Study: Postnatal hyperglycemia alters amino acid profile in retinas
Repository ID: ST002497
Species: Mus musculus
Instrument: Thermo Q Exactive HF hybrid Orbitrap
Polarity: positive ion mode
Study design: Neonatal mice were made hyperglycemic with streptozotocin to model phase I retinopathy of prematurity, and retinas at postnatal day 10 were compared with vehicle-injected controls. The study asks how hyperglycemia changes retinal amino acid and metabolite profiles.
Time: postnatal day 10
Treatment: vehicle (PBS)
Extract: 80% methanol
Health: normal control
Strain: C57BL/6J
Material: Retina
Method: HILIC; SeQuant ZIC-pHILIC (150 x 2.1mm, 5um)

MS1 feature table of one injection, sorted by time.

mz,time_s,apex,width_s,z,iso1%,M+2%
155.0426,703,1.2e5,14,-,-,-
251.1232,703,9.6e4,8,-,-,-
359.1685,703,9.6e4,15,-,-,-
367.0131,704,2.5e5,13,-,-,-
492.1536,704,1.6e5,9,-,-,-
359.1210,704,1.3e5,8,-,-,-
103.9943,704,1.3e5,17,-,-,-
104.1467,704,8.3e4,16,-,-,-
184.7659,706,3.1e5,15,-,-,-
183.3841,706,2.9e5,15,-,-,-
353.1078,706,2.7e5,12,-,-,-
263.0537,706,2.3e5,28,-,-,-
118.0865,706,2.1e5,17,-,-,-
339.1078,706,1.8e5,14,-,-,-
904.7773,706,1.4e5,18,-,-,-
297.5878,706,1.4e5,14,-,-,-
860.5803,706,1.1e5,17,-,-,-
104.3651,706,8.8e4,13,-,-,-
133.8412,706,8.3e4,20,-,-,-
184.2099,708,3.5e5,13,-,-,-
82.0658,708,3.4e5,16,-,-,-
287.1364,708,3.4e5,13,-,-,-
381.1029,708,3.2e5,12,-,-,-
367.2648,708,2.3e5,9,-,-,-
184.0431,708,2.1e5,22,-,-,-
367.0095,708,2.0e5,13,-,-,-
184.2475,708,1.6e5,12,-,-,-
183.9060,708,1.3e5,9,-,-,-
184.1339,708,1.2e5,16,-,-,-
514.1358,708,1.2e5,13,-,-,-
183.7709,708,1.2e5,15,-,-,-
184.2249,708,8.9e4,14,-,-,-
140.0107,709,2.5e5,24,-,-,-
120.1022,709,1.8e5,10,-,-,-
79.0423,709,1.0e5,21,-,-,-
279.2511,709,9.0e4,22,-,-,-
88.3560,709,8.4e4,18,-,-,-
69.8123,709,6.9e4,37,-,-,-
264.0471,710,1.8e5,29,-,-,-
87.0576,710,1.3e5,13,-,-,-
249.0537,710,9.9e4,9,-,-,-
145.0971,710,6.8e4,19,-,-,-
104.0131,712,2.8e5,14,-,-,-
395.1610,712,2.6e5,24,-,-,-
263.0498,712,2.1e5,29,-,-,-
367.2683,712,1.9e5,13,-,-,-
104.1294,712,1.8e5,10,-,-,-
104.0330,712,1.8e5,16,-,-,-
127.0866,712,1.6e5,17,-,-,-
184.3750,712,1.3e5,20,-,-,-
183.3887,712,1.2e5,21,-,-,-
892.2805,712,1.1e5,16,-,-,-
104.0551,712,9.2e4,16,-,-,-
222.0288,712,9.1e4,7,-,-,-
103.9970,712,5.7e4,7,-,-,-
315.1580,713,3.6e5,24,-,-,-
102.1283,713,2.4e5,36,-,-,-
351.1093,713,1.6e5,13,-,-,-
345.1055,713,9.8e4,14,-,-,-
184.1066,713,9.7e4,13,-,-,-
339.0925,714,2.0e5,9,-,-,-
560.0790,714,2.0e5,13,-,-,-
335.1145,714,1.6e5,13,-,-,-
378.0687,714,1.4e5,10,-,-,-
421.1104,714,7.7e4,9,-,-,-
249.0953,714,6.4e4,7,-,-,-
284.0323,714,5.9e4,10,-,-,-
99.0558,714,5.9e4,10,-,-,-
95.0610,716,8.2e4,143,-,-,-
154.0445,716,7.7e4,16,-,-,-
340.0276,716,6.5e4,16,-,-,-
134.1007,716,3.1e4,11,-,-,-
144.0655,717,3.5e5,15,-,-,-
611.1026,717,1.9e5,12,-,-,-
356.0864,717,1.3e5,12,-,-,-
259.0589,717,1.1e5,10,-,-,-
98.0605,717,9.7e4,12,-,-,-
163.0712,717,8.2e4,16,-,-,-
302.0632,717,7.9e4,18,-,-,-
285.1188,717,6.3e4,12,-,-,-
170.0923,717,4.9e4,29,-,-,-
162.1123,719,3.6e5,6,-,-,-
184.2091,719,2.1e5,10,-,-,-
195.0028,719,2.0e5,11,-,-,-
271.1033,719,1.3e5,13,-,-,-
157.0606,719,1.1e5,13,-,-,-
228.1107,719,1.0e5,14,-,-,-
210.0870,719,9.4e4,9,-,-,-
230.1398,719,9.0e4,140,-,-,-
148.0037,719,8.7e4,8,-,-,-
183.3843,719,8.4e4,9,-,-,-
264.0543,719,8.2e4,7,-,-,-
253.0080,719,7.4e4,12,-,-,-
201.0537,719,6.5e4,7,-,-,-
156.0267,719,6.2e4,10,-,-,-
135.0418,719,6.0e4,12,-,-,-
212.0387,719,4.6e4,11,-,-,-
146.0922,719,4.3e4,9,-,-,-
70.0294,719,3.3e4,8,-,-,-
157.0800,720,3.6e5,11,-,-,-
